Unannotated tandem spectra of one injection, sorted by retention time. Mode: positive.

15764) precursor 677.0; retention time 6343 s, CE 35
498.1 | 26%; 575.5 | 30%; 588.3 | 26%; 596.7 | 43%; 597.6 | 95%; 607.1 | 28%; 614.9 | 38%; 624.5 | 36%; 636.4 | 42%; 639.1 | 49%; 640.2 | 28%; 647.7 | 29%; 652.1 | 43%; 655.1 | 47%; 658.6 | 41%; 661.8 | 100%; 667.7 | 34%; 668.7 | 28%

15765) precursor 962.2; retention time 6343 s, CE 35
506.2 | 62%; 595.0 | 31%; 649.7 | 39%; 730.1 | 50%; 881.7 | 79%; 884.1 | 24%; 894.9 | 100%; 922.8 | 28%; 924.6 | 88%; 943.7 | 44%; 946.4 | 94%; 962.3 | 91%

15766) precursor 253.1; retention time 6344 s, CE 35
145.8 | 5%; 150.9 | 25%; 172.8 | 34%; 190.7 | 8%; 209.1 | 20%; 210.0 | 7%; 211.0 | 8%; 213.0 | 6%; 217.9 | 6%; 225.0 | 24%; 230.0 | 5%; 231.5 | 7%; 234.8 | 100%; 235.9 | 9%; 238.1 | 11%; 243.2 | 9%; 244.0 | 20%; 253.0 | 25%

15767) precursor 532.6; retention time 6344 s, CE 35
282.4 | 100%; 283.6 | 17%; 452.8 | 28%; 490.7 | 36%; 491.6 | 23%; 492.9 | 24%; 496.4 | 18%; 498.0 | 29%; 500.5 | 20%; 504.9 | 28%; 509.0 | 22%; 512.2 | 22%; 514.4 | 81%; 515.2 | 54%; 517.2 | 17%; 523.2 | 40%; 525.3 | 23%; 532.8 | 22%

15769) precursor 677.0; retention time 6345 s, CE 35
356.6 | 18%; 389.3 | 24%; 533.5 | 17%; 579.2 | 20%; 596.6 | 92%; 597.7 | 17%; 600.9 | 19%; 616.0 | 17%; 636.4 | 15%; 650.6 | 32%; 655.0 | 15%; 655.8 | 14%; 656.5 | 37%; 657.9 | 55%; 658.9 | 100%; 661.3 | 64%; 663.6 | 45%; 666.3 | 24%

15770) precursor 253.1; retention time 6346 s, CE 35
145.9 | 6%; 151.1 | 18%; 172.9 | 18%; 185.0 | 6%; 191.0 | 6%; 197.0 | 7%; 207.4 | 5%; 209.0 | 17%; 209.9 | 11%; 210.8 | 6%; 217.1 | 5%; 225.1 | 17%; 232.0 | 10%; 232.9 | 6%; 234.8 | 100%; 239.1 | 6%; 243.7 | 22%; 252.9 | 23%

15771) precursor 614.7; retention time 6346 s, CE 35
307.3 | 88%; 490.5 | 31%; 531.0 | 36%; 535.1 | 52%; 551.6 | 31%; 562.2 | 22%; 565.3 | 29%; 571.1 | 57%; 574.0 | 58%; 583.9 | 39%; 594.6 | 24%; 596.5 | 100%; 597.3 | 71%; 600.2 | 68%; 601.2 | 25%; 605.9 | 26%; 606.6 | 23%; 614.4 | 64%

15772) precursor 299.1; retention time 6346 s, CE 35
135.2 | 6%; 199.1 | 4%; 219.0 | 10%; 255.1 | 6%; 257.0 | 8%; 258.2 | 16%; 259.0 | 20%; 263.0 | 6%; 266.8 | 5%; 271.0 | 14%; 276.8 | 6%; 277.7 | 8%; 278.7 | 9%; 280.9 | 100%; 285.4 | 5%; 289.7 | 41%; 290.6 | 14%; 298.8 | 23%

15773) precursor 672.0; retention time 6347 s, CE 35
365.1 | 17%; 507.2 | 15%; 582.7 | 14%; 591.4 | 51%; 592.5 | 60%; 609.6 | 25%; 610.4 | 31%; 620.9 | 52%; 627.7 | 48%; 630.5 | 46%; 631.7 | 18%; 640.7 | 32%; 648.0 | 41%; 651.0 | 17%; 653.5 | 100%; 654.3 | 68%; 658.0 | 19%; 662.6 | 37%

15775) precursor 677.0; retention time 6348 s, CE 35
517.4 | 12%; 596.0 | 22%; 597.5 | 15%; 603.5 | 15%; 611.6 | 19%; 614.2 | 21%; 632.1 | 17%; 638.2 | 13%; 640.4 | 41%; 641.6 | 24%; 642.3 | 30%; 648.4 | 44%; 651.0 | 15%; 653.6 | 24%; 657.1 | 27%; 658.4 | 100%; 659.5 | 14%; 666.1 | 12%

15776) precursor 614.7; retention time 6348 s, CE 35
307.4 | 32%; 323.2 | 29%; 526.3 | 51%; 534.8 | 95%; 535.9 | 47%; 543.0 | 30%; 553.5 | 100%; 577.8 | 27%; 582.3 | 24%; 583.5 | 25%; 590.7 | 93%; 593.2 | 64%; 594.9 | 29%; 596.1 | 84%; 597.1 | 50%; 601.0 | 26%; 604.4 | 27%; 606.0 | 40%

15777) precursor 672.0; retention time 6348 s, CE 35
454.8 | 28%; 496.5 | 37%; 557.7 | 32%; 592.8 | 43%; 627.7 | 27%; 631.9 | 26%; 632.6 | 40%; 633.5 | 33%; 639.2 | 75%; 642.3 | 25%; 643.3 | 56%; 647.4 | 59%; 649.1 | 38%; 651.2 | 77%; 653.3 | 100%; 654.4 | 33%; 662.8 | 26%; 663.7 | 38%

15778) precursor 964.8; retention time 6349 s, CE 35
711.6 | 24%; 728.7 | 47%; 798.3 | 100%; 801.1 | 34%; 855.0 | 53%; 867.0 | 29%; 919.3 | 6%; 927.8 | 50%; 928.7 | 7%

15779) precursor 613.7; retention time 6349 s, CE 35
305.4 | 41%; 306.2 | 41%; 307.4 | 65%; 533.7 | 56%; 534.6 | 39%; 550.6 | 51%; 566.3 | 45%; 567.8 | 40%; 569.7 | 76%; 574.2 | 47%; 577.6 | 57%; 581.5 | 38%; 592.7 | 50%; 595.1 | 68%; 596.1 | 53%; 604.4 | 100%; 605.0 | 60%; 613.8 | 43%

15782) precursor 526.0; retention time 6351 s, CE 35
356.2 | 25%; 445.8 | 54%; 446.9 | 37%; 465.5 | 35%; 478.1 | 26%; 479.3 | 24%; 481.6 | 53%; 485.0 | 24%; 486.6 | 43%; 490.0 | 22%; 497.5 | 24%; 502.4 | 27%; 504.9 | 51%; 505.7 | 63%; 507.4 | 100%; 508.0 | 55%; 516.1 | 53%; 517.4 | 38%

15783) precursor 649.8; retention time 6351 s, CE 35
212.6 | 29%; 562.9 | 34%; 569.7 | 58%; 606.4 | 25%; 608.5 | 22%; 609.4 | 58%; 611.3 | 55%; 614.1 | 25%; 620.4 | 42%; 625.2 | 100%; 626.6 | 56%; 627.4 | 28%; 628.4 | 48%; 631.6 | 71%; 634.2 | 44%; 634.9 | 37%; 640.7 | 37%; 642.7 | 39%

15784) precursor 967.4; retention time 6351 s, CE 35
564.9 | 6%; 698.9 | 4%; 835.6 | 8%; 886.8 | 16%; 890.1 | 42%; 895.6 | 15%; 926.5 | 33%; 946.4 | 38%; 949.4 | 10%; 950.6 | 15%; 954.8 | 100%

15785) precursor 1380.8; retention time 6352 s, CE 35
1095.4 | 22%; 1096.4 | 100%; 1264.8 | 73%; 1300.2 | 53%; 1328.8 | 33%

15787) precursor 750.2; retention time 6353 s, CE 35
474.3 | 23%; 583.1 | 49%; 670.7 | 52%; 684.5 | 46%; 686.6 | 32%; 692.2 | 49%; 696.6 | 20%; 700.6 | 23%; 710.9 | 53%; 713.5 | 98%; 714.5 | 30%; 721.1 | 29%; 722.3 | 23%; 728.4 | 43%; 729.2 | 100%; 731.0 | 45%; 732.5 | 37%; 741.1 | 34%

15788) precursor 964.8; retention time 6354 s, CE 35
810.2 | 26%; 832.4 | 13%; 843.6 | 58%; 875.2 | 40%; 878.7 | 22%; 885.5 | 26%; 888.5 | 30%; 892.3 | 75%; 898.0 | 100%; 902.9 | 14%; 919.7 | 37%; 921.1 | 38%; 924.5 | 50%; 928.9 | 69%; 942.3 | 46%; 943.9 | 18%; 946.5 | 70%; 950.4 | 72%

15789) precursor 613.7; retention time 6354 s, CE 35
305.7 | 28%; 477.4 | 34%; 509.9 | 29%; 528.2 | 32%; 533.1 | 66%; 533.7 | 61%; 534.7 | 33%; 549.3 | 32%; 564.1 | 70%; 571.4 | 29%; 573.4 | 31%; 593.0 | 35%; 595.7 | 58%; 599.6 | 54%; 604.4 | 100%; 605.8 | 36%; 607.3 | 31%; 613.6 | 39%

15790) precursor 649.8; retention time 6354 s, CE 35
523.3 | 27%; 569.7 | 30%; 582.6 | 39%; 593.9 | 26%; 603.0 | 37%; 608.5 | 45%; 610.4 | 31%; 612.3 | 24%; 616.4 | 28%; 621.6 | 33%; 627.1 | 50%; 629.1 | 42%; 631.5 | 58%; 632.3 | 100%; 634.8 | 35%; 638.6 | 27%; 640.7 | 51%; 649.6 | 51%

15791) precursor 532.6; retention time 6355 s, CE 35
282.4 | 32%; 283.6 | 38%; 290.1 | 24%; 443.5 | 32%; 453.2 | 29%; 453.9 | 41%; 454.7 | 35%; 465.1 | 28%; 488.4 | 22%; 489.3 | 30%; 490.7 | 25%; 491.9 | 26%; 492.8 | 40%; 511.0 | 33%; 511.9 | 54%; 514.9 | 100%; 515.8 | 61%; 524.7 | 36%

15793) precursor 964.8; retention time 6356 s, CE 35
538.5 | 19%; 641.3 | 20%; 671.0 | 23%; 701.3 | 33%; 778.2 | 20%; 836.3 | 27%; 838.5 | 13%; 851.2 | 44%; 861.0 | 13%; 869.4 | 14%; 884.7 | 46%; 890.7 | 78%; 896.4 | 22%; 914.6 | 29%; 921.6 | 91%; 923.5 | 14%; 924.2 | 65%; 937.4 | 100%

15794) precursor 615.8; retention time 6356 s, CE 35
283.3 | 14%; 308.3 | 21%; 516.6 | 25%; 519.0 | 24%; 535.5 | 50%; 537.7 | 34%; 540.9 | 21%; 553.6 | 23%; 571.5 | 43%; 574.7 | 15%; 575.6 | 41%; 579.8 | 71%; 581.8 | 20%; 586.4 | 16%; 592.5 | 15%; 595.3 | 32%; 597.3 | 100%; 606.8 | 61%

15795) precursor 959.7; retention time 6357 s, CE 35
589.2 | 18%; 711.9 | 12%; 731.0 | 24%; 744.5 | 14%; 779.4 | 7%; 881.4 | 84%; 888.4 | 100%; 891.0 | 17%; 896.1 | 20%; 906.2 | 52%; 917.5 | 36%; 919.1 | 17%; 927.7 | 30%; 937.1 | 9%

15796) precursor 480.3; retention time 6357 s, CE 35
349.1 | 11%; 389.8 | 9%; 399.8 | 100%; 400.9 | 59%; 401.8 | 11%; 407.8 | 9%; 417.7 | 10%; 427.8 | 12%; 435.8 | 14%; 436.7 | 8%; 439.1 | 18%; 445.1 | 8%; 451.4 | 9%; 459.1 | 12%; 461.9 | 52%; 463.1 | 42%; 465.2 | 30%; 470.9 | 10%

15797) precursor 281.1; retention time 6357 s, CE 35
201.8 | 4%; 249.1 | 7%; 259.1 | 3%; 262.9 | 11%; 265.0 | 100%; 266.1 | 7%; 272.4 | 2%; 280.8 | 2%

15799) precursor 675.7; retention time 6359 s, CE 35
501.7 | 31%; 545.2 | 20%; 577.0 | 12%; 592.9 | 21%; 594.7 | 16%; 595.6 | 44%; 599.6 | 23%; 616.2 | 34%; 625.5 | 27%; 626.5 | 22%; 628.9 | 15%; 631.1 | 16%; 633.3 | 36%; 634.8 | 12%; 644.1 | 26%; 645.7 | 30%; 651.6 | 12%; 657.6 | 100%

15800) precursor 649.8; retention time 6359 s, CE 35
364.7 | 38%; 456.8 | 36%; 522.1 | 62%; 546.0 | 34%; 568.4 | 32%; 569.7 | 60%; 570.6 | 93%; 608.9 | 48%; 610.2 | 30%; 610.8 | 41%; 622.9 | 100%; 627.1 | 50%; 630.4 | 31%; 631.4 | 74%; 633.0 | 46%; 641.9 | 44%; 643.0 | 29%; 647.1 | 72%

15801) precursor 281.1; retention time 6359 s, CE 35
173.8 | 2%; 201.0 | 3%; 201.9 | 6%; 249.0 | 5%; 253.0 | 2%; 262.9 | 11%; 265.0 | 100%; 266.0 | 9%; 271.8 | 2%

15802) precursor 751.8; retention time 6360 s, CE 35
617.1 | 19%; 625.1 | 27%; 641.0 | 33%; 645.4 | 40%; 661.5 | 39%; 664.8 | 27%; 671.3 | 36%; 672.6 | 41%; 689.4 | 18%; 691.3 | 20%; 693.8 | 54%; 705.5 | 76%; 708.6 | 33%; 710.7 | 69%; 718.5 | 75%; 725.5 | 27%; 733.6 | 100%; 737.7 | 22%

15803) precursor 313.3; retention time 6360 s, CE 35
232.9 | 22%; 234.0 | 13%; 269.1 | 22%; 270.2 | 9%; 271.0 | 11%; 271.8 | 20%; 272.9 | 15%; 285.1 | 12%; 290.9 | 10%; 292.7 | 14%; 294.9 | 100%; 295.9 | 42%; 298.0 | 11%; 299.9 | 12%; 303.0 | 12%; 303.9 | 64%; 304.8 | 30%; 310.2 | 8%

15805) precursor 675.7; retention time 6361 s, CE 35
559.4 | 20%; 586.1 | 43%; 595.5 | 100%; 610.8 | 28%; 611.6 | 25%; 616.3 | 22%; 629.0 | 26%; 631.5 | 32%; 632.2 | 29%; 635.2 | 24%; 640.3 | 19%; 644.6 | 45%; 645.8 | 26%; 657.3 | 39%; 659.8 | 37%; 661.3 | 20%; 667.2 | 31%; 675.9 | 30%

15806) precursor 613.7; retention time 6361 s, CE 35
306.2 | 39%; 462.6 | 41%; 508.4 | 27%; 521.1 | 43%; 533.7 | 82%; 534.8 | 60%; 544.1 | 30%; 550.1 | 32%; 551.9 | 29%; 564.3 | 76%; 565.1 | 36%; 569.0 | 58%; 572.7 | 74%; 594.7 | 64%; 595.6 | 48%; 605.4 | 98%; 608.7 | 100%; 613.6 | 93%

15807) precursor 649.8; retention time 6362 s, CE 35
207.2 | 23%; 344.0 | 39%; 503.5 | 25%; 560.9 | 22%; 563.5 | 27%; 569.0 | 27%; 570.1 | 27%; 575.7 | 45%; 587.6 | 100%; 596.4 | 57%; 605.3 | 43%; 606.6 | 40%; 614.3 | 47%; 617.9 | 34%; 625.8 | 38%; 632.0 | 82%; 636.6 | 23%; 649.7 | 90%

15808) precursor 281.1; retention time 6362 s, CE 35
200.8 | 4%; 201.8 | 4%; 249.0 | 7%; 262.9 | 12%; 265.0 | 100%; 265.9 | 9%; 271.6 | 2%; 281.0 | 2%

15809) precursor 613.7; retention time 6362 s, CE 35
521.8 | 34%; 533.7 | 100%; 534.7 | 46%; 551.6 | 46%; 568.5 | 51%; 569.4 | 35%; 570.6 | 34%; 574.7 | 33%; 576.0 | 35%; 583.3 | 52%; 585.3 | 60%; 591.8 | 47%; 592.5 | 38%; 595.6 | 61%; 601.1 | 44%; 604.2 | 51%; 605.9 | 34%; 613.5 | 56%

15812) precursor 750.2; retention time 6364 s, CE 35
423.5 | 31%; 559.5 | 28%; 624.3 | 27%; 649.8 | 20%; 650.9 | 28%; 669.7 | 42%; 670.7 | 76%; 680.0 | 34%; 695.0 | 52%; 698.5 | 22%; 701.7 | 21%; 713.3 | 23%; 717.3 | 100%; 718.2 | 21%; 719.5 | 73%; 720.9 | 24%; 725.8 | 25%; 735.0 | 27%

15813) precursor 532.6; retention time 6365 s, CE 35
282.4 | 100%; 333.6 | 17%; 432.0 | 18%; 451.8 | 38%; 452.8 | 17%; 469.7 | 18%; 484.7 | 20%; 487.2 | 19%; 488.2 | 39%; 489.4 | 38%; 491.9 | 37%; 498.0 | 38%; 502.7 | 26%; 504.4 | 32%; 509.7 | 37%; 514.4 | 95%; 523.7 | 41%; 532.6 | 40%

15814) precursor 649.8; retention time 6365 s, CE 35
226.2 | 9%; 495.4 | 8%; 546.7 | 28%; 569.1 | 32%; 586.4 | 35%; 588.9 | 39%; 594.1 | 18%; 603.6 | 11%; 604.4 | 7%; 608.8 | 52%; 619.5 | 13%; 629.6 | 16%; 631.3 | 100%; 632.5 | 23%; 635.8 | 6%; 639.1 | 23%; 640.8 | 28%; 649.8 | 9%

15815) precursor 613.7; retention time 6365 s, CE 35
307.3 | 45%; 309.5 | 25%; 505.6 | 41%; 514.9 | 36%; 533.5 | 74%; 552.5 | 26%; 569.9 | 36%; 571.1 | 40%; 574.6 | 42%; 576.2 | 33%; 583.0 | 26%; 590.7 | 31%; 592.7 | 47%; 593.8 | 46%; 595.5 | 100%; 596.2 | 29%; 604.4 | 28%; 608.8 | 46%

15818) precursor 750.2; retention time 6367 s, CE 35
377.4 | 27%; 483.3 | 25%; 624.9 | 54%; 654.4 | 36%; 661.0 | 60%; 669.0 | 51%; 669.8 | 18%; 687.6 | 27%; 688.4 | 36%; 705.8 | 31%; 709.5 | 29%; 710.7 | 46%; 714.3 | 19%; 717.3 | 67%; 728.3 | 100%; 730.6 | 69%; 731.7 | 44%; 741.6 | 39%

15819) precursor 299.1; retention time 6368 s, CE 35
202.7 | 5%; 219.1 | 7%; 243.3 | 5%; 248.2 | 8%; 251.6 | 6%; 255.0 | 14%; 257.0 | 10%; 258.7 | 13%; 259.9 | 5%; 268.8 | 6%; 270.4 | 7%; 271.7 | 6%; 274.9 | 8%; 281.0 | 100%; 282.2 | 7%; 285.6 | 6%; 289.9 | 7%; 295.3 | 5%

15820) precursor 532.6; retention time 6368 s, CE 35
231.1 | 22%; 282.3 | 100%; 283.3 | 19%; 333.8 | 12%; 435.0 | 12%; 452.8 | 64%; 487.0 | 18%; 488.1 | 16%; 489.8 | 14%; 497.8 | 16%; 512.7 | 27%; 514.2 | 53%; 515.1 | 58%; 515.9 | 13%; 518.2 | 18%; 523.3 | 48%; 526.5 | 20%; 532.6 | 39%

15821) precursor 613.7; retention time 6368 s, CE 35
306.3 | 27%; 320.4 | 17%; 388.1 | 17%; 506.1 | 26%; 533.7 | 37%; 569.5 | 36%; 571.1 | 21%; 572.3 | 41%; 577.5 | 16%; 578.4 | 46%; 592.1 | 17%; 593.1 | 100%; 594.7 | 39%; 596.1 | 29%; 599.5 | 16%; 604.1 | 33%; 605.5 | 28%; 611.2 | 33%

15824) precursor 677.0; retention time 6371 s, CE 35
324.4 | 11%; 386.1 | 16%; 398.4 | 25%; 510.0 | 14%; 543.6 | 15%; 595.2 | 12%; 596.8 | 29%; 597.8 | 37%; 614.3 | 17%; 616.4 | 12%; 622.9 | 14%; 628.9 | 35%; 631.2 | 24%; 635.7 | 100%; 637.7 | 34%; 658.4 | 27%; 659.5 | 33%; 668.0 | 56%

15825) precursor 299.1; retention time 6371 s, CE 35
181.9 | 6%; 198.1 | 7%; 207.3 | 4%; 215.1 | 5%; 218.8 | 8%; 227.1 | 4%; 237.0 | 5%; 238.4 | 4%; 246.1 | 5%; 256.9 | 11%; 257.9 | 9%; 258.8 | 6%; 266.8 | 7%; 270.9 | 5%; 280.9 | 100%; 289.0 | 13%; 290.0 | 13%; 298.9 | 15%

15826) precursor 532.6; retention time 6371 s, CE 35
282.4 | 46%; 430.4 | 14%; 452.8 | 28%; 460.9 | 19%; 469.6 | 39%; 487.1 | 27%; 488.2 | 21%; 489.3 | 15%; 490.6 | 13%; 491.7 | 35%; 501.8 | 15%; 503.3 | 18%; 506.0 | 14%; 513.6 | 30%; 514.7 | 100%; 515.5 | 15%; 516.8 | 14%; 528.2 | 20%

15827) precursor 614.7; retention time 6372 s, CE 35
307.4 | 75%; 516.9 | 30%; 524.1 | 44%; 534.7 | 38%; 550.6 | 21%; 555.3 | 25%; 565.7 | 22%; 570.8 | 41%; 572.2 | 16%; 578.1 | 22%; 584.6 | 17%; 585.7 | 23%; 593.8 | 100%; 594.6 | 24%; 595.9 | 36%; 596.6 | 23%; 601.8 | 16%; 605.0 | 33%

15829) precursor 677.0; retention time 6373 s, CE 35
351.4 | 20%; 515.0 | 22%; 536.8 | 48%; 577.6 | 49%; 578.8 | 17%; 595.0 | 16%; 597.3 | 38%; 614.3 | 21%; 615.5 | 32%; 632.5 | 100%; 636.3 | 56%; 637.3 | 67%; 648.7 | 25%; 651.4 | 74%; 654.5 | 23%; 660.7 | 34%; 664.9 | 75%; 667.5 | 75%

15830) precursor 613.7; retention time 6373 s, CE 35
305.4 | 23%; 307.4 | 100%; 484.1 | 26%; 486.9 | 19%; 520.7 | 20%; 531.1 | 24%; 533.8 | 35%; 545.0 | 18%; 562.2 | 44%; 567.9 | 55%; 574.4 | 30%; 583.6 | 54%; 584.9 | 52%; 586.5 | 47%; 590.5 | 27%; 595.3 | 65%; 596.5 | 54%; 613.5 | 56%

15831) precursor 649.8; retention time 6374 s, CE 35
569.9 | 24%; 571.1 | 16%; 574.2 | 16%; 592.3 | 17%; 593.4 | 29%; 595.3 | 57%; 606.3 | 35%; 608.4 | 39%; 616.2 | 48%; 619.1 | 18%; 621.4 | 57%; 626.8 | 62%; 631.1 | 100%; 632.0 | 19%; 632.8 | 21%; 641.0 | 18%; 647.5 | 17%; 649.6 | 84%

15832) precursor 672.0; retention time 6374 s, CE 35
475.3 | 34%; 591.8 | 37%; 592.6 | 49%; 596.7 | 42%; 601.2 | 21%; 617.4 | 52%; 622.9 | 46%; 631.7 | 100%; 632.7 | 34%; 641.2 | 31%; 648.5 | 48%; 650.0 | 57%; 652.0 | 42%; 653.1 | 19%; 656.3 | 34%; 662.9 | 30%; 663.6 | 22%; 667.5 | 52%

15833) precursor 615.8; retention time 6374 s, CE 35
225.2 | 27%; 308.3 | 43%; 515.0 | 58%; 531.9 | 29%; 536.8 | 26%; 554.7 | 34%; 557.0 | 28%; 559.4 | 52%; 565.6 | 40%; 574.0 | 27%; 574.7 | 29%; 580.9 | 27%; 594.6 | 25%; 595.6 | 37%; 597.7 | 93%; 598.5 | 42%; 600.1 | 100%; 606.5 | 26%

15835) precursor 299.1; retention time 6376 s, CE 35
162.2 | 4%; 223.1 | 6%; 226.0 | 5%; 237.5 | 6%; 253.1 | 16%; 254.6 | 5%; 257.7 | 4%; 258.7 | 17%; 259.7 | 8%; 263.8 | 6%; 272.0 | 3%; 278.1 | 18%; 280.9 | 100%; 281.8 | 8%; 284.3 | 4%; 287.0 | 5%; 289.4 | 16%; 298.8 | 10%

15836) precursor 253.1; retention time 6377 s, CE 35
145.0 | 7%; 150.9 | 23%; 172.8 | 39%; 175.0 | 7%; 208.8 | 13%; 209.8 | 9%; 211.0 | 10%; 211.9 | 8%; 216.9 | 4%; 225.1 | 33%; 233.0 | 7%; 234.8 | 100%; 238.1 | 13%; 239.5 | 8%; 241.6 | 6%; 243.4 | 26%; 249.3 | 5%; 253.1 | 12%

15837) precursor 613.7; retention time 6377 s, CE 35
296.4 | 32%; 458.7 | 27%; 479.6 | 37%; 487.1 | 59%; 528.7 | 28%; 531.9 | 42%; 560.2 | 43%; 564.5 | 29%; 565.3 | 47%; 573.0 | 81%; 574.2 | 79%; 579.3 | 27%; 587.3 | 40%; 591.7 | 40%; 595.1 | 100%; 596.3 | 72%; 604.3 | 64%; 613.6 | 44%

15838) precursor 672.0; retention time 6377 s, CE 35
345.3 | 12%; 492.1 | 13%; 547.5 | 24%; 589.6 | 13%; 593.0 | 18%; 598.5 | 14%; 600.9 | 13%; 608.5 | 12%; 613.8 | 12%; 622.5 | 13%; 632.4 | 23%; 637.2 | 10%; 641.4 | 12%; 647.7 | 16%; 651.2 | 27%; 653.8 | 100%; 654.4 | 10%; 662.7 | 36%

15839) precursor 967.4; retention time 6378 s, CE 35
538.0 | 54%; 769.0 | 19%; 832.4 | 34%; 877.0 | 16%; 888.5 | 72%; 894.5 | 13%; 918.6 | 64%; 927.0 | 55%; 947.9 | 100%; 949.6 | 13%

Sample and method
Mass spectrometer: LTQ-FT (Thermo Fisher Scientific)
Sample: blank injection
Dataset: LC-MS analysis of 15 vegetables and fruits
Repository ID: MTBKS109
